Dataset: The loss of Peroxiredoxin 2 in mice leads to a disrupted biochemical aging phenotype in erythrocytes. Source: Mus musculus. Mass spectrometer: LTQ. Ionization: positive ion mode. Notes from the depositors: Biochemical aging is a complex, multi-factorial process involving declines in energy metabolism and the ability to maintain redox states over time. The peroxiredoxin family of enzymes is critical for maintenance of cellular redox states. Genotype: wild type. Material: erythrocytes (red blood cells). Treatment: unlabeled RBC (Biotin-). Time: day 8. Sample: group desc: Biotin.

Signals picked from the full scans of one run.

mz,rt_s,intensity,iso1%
457.1,48,1.6e5,32
459.1,48,1.5e5,24
278.1,54,1.1e5,-
160.1,54,4.0e6,8
118.1,59,4.4e5,10
204.1,63,1.3e7,9
170.0,65,1.2e7,9
338.8,65,2.7e5,-
348.1,66,2.2e6,13
694.8,66,1.5e5,31
304.1,67,2.5e5,-
153.1,68,3.5e7,7
304.8,68,8.0e5,14
338.1,68,6.7e5,12
151.2,68,1.6e5,-
150.1,69,6.8e5,-
114.1,69,2.5e5,16
308.1,70,2.2e7,13
614.8,70,1.4e6,28
921.6,70,7.5e5,31
123.1,70,5.3e6,8
137.1,71,6.5e5,9
664.0,74,8.2e5,25
348.9,74,1.6e5,16
332.7,74,1.0e5,-
262.1,75,4.0e5,13
248.2,75,1.9e5,12
605.8,76,1.4e5,-
202.2,76,2.1e5,16
124.1,78,1.2e6,6
107.1,78,6.0e5,6
138.8,78,3.8e5,7
130.1,79,3.5e5,10
146.9,79,2.3e5,14
248.1,79,1.2e5,18
307.2,81,1.5e7,11
186.1,81,1.2e7,10
613.1,81,5.6e6,31
185.2,81,4.9e5,-
428.9,81,2.3e5,7
371.0,81,1.1e5,13
182.1,82,2.9e5,15
218.1,85,1.6e6,12
322.1,86,1.2e5,21
132.1,87,8.7e5,9
138.2,90,1.0e5,-
135.1,90,4.2e7,7
268.8,90,1.3e6,15
528.9,91,1.5e5,37
265.9,91,1.0e5,-
132.1,91,1.3e6,11
262.2,92,1.3e5,14
126.1,93,1.7e5,-
152.1,98,1.2e5,-
182.1,99,1.3e5,-
168.1,100,1.2e5,-
191.1,102,1.2e5,-
191.1,108,1.8e5,15
232.1,110,1.7e5,-
174.1,111,2.7e7,9
347.0,111,8.0e5,19
173.2,112,1.8e6,-
346.2,112,2.2e5,-
172.2,112,1.4e5,-
234.0,112,9.8e4,-
166.1,113,8.3e5,16
100.1,114,1.3e5,-
436.1,117,1.2e5,20
212.0,119,1.1e5,-
226.0,119,1.5e5,13
195.1,120,9.9e4,-
220.1,123,4.5e5,11
205.1,125,1.6e5,18
279.8,128,1.5e5,10
210.1,133,2.1e7,12
419.0,133,1.1e6,26
298.1,135,1.6e5,15
205.1,135,2.0e5,-
270.0,136,2.2e5,15
130.2,138,9.5e5,11
240.0,139,1.1e5,-
114.1,149,4.9e5,9
314.1,150,2.0e5,20
195.9,154,1.8e5,-
198.1,154,1.1e5,-
197.0,155,2.9e5,-
358.9,156,1.3e5,-
261.1,156,1.1e5,17
360.0,156,1.1e5,32
192.1,156,1.1e5,20
169.1,156,3.9e6,-
186.0,156,2.0e6,-
170.1,156,8.7e5,15
187.0,156,5.6e5,15
191.1,156,3.1e5,-
359.0,156,1.7e5,-
336.8,156,1.2e5,-
358.1,156,1.0e5,-
168.2,156,7.3e5,-
352.7,156,1.7e5,33
390.9,157,4.1e5,19
385.6,157,3.8e5,18
639.9,157,1.2e5,-
185.1,158,9.5e6,-
201.9,158,2.7e6,9
368.8,158,2.6e6,19
457.1,158,1.3e6,42
368.0,158,6.0e5,-
207.1,158,4.3e5,13
606.0,158,1.1e5,42
640.7,158,1.0e5,36
184.3,158,6.8e5,-
201.3,158,4.5e5,-
456.5,158,1.5e5,-
358.1,162,1.7e5,19
195.9,162,1.5e5,-
200.0,164,5.4e7,11
202.1,164,1.7e7,11
398.8,164,1.1e6,38
400.7,164,6.0e5,25
398.1,164,3.4e5,-
259.8,164,1.0e5,-
593.7,165,2.4e5,47
595.7,165,1.3e5,18
402.2,171,1.4e5,16
124.1,176,9.8e4,-
488.5,177,2.7e5,-
244.0,177,1.2e7,14
246.0,177,1.1e7,11
486.6,177,1.4e5,-
490.6,177,1.3e5,20
260.2,178,1.8e5,20
394.5,179,9.9e4,-
195.9,179,2.3e5,-
197.1,179,1.8e5,-
446.2,180,9.5e4,16
299.1,187,7.9e5,16
234.0,190,4.9e6,10
239.1,190,5.1e5,15
454.9,190,4.4e5,16
449.1,190,1.8e5,-
449.9,190,9.7e4,37
217.1,191,1.3e6,13
139.2,191,1.3e5,13
449.5,191,1.3e5,28
442.0,195,1.4e5,34
327.1,196,3.8e5,19
152.1,204,3.1e5,-
151.1,204,1.5e6,-
173.0,204,1.3e5,-
150.2,205,2.2e5,-
394.5,209,9.4e4,-
166.1,212,1.0e5,-
446.9,213,1.0e5,-
199.0,213,5.0e6,16
182.1,213,2.6e6,13
377.6,213,6.8e5,-
204.1,213,5.3e5,22
378.7,213,2.8e5,29
240.0,213,1.6e5,-
383.9,213,1.4e5,27
198.0,214,1.7e7,-
181.2,214,8.7e6,-
203.1,214,1.6e6,-
360.7,214,3.9e5,-
376.7,214,3.0e5,-
136.2,214,2.3e5,13
382.8,214,2.1e5,-
361.8,214,1.9e5,-
314.7,214,1.2e5,-
594.9,214,1.2e5,-
180.2,214,1.0e6,-
135.2,214,9.0e5,-
579.0,214,9.8e4,-
202.1,214,2.0e5,-
445.9,214,1.6e5,-
173.0,218,1.4e5,-
124.1,225,1.0e5,-
315.9,226,1.3e5,24
150.1,227,1.2e6,-
151.1,227,5.1e5,-
167.0,227,1.7e5,-
172.2,227,1.1e5,-
149.1,228,1.0e5,-
411.4,228,9.4e4,-
378.0,229,1.6e5,-
377.0,229,1.2e5,-
361.1,235,1.5e5,22
206.1,235,1.4e5,-
320.0,237,1.7e5,-
288.2,237,3.5e6,16
318.9,237,2.6e5,-
302.1,237,1.2e5,-
301.1,237,9.7e4,-
186.1,239,1.0e5,-
478.2,245,1.0e5,-
195.9,251,2.1e5,-
212.0,251,1.8e6,25
195.1,251,4.0e5,-
217.1,251,1.9e5,-
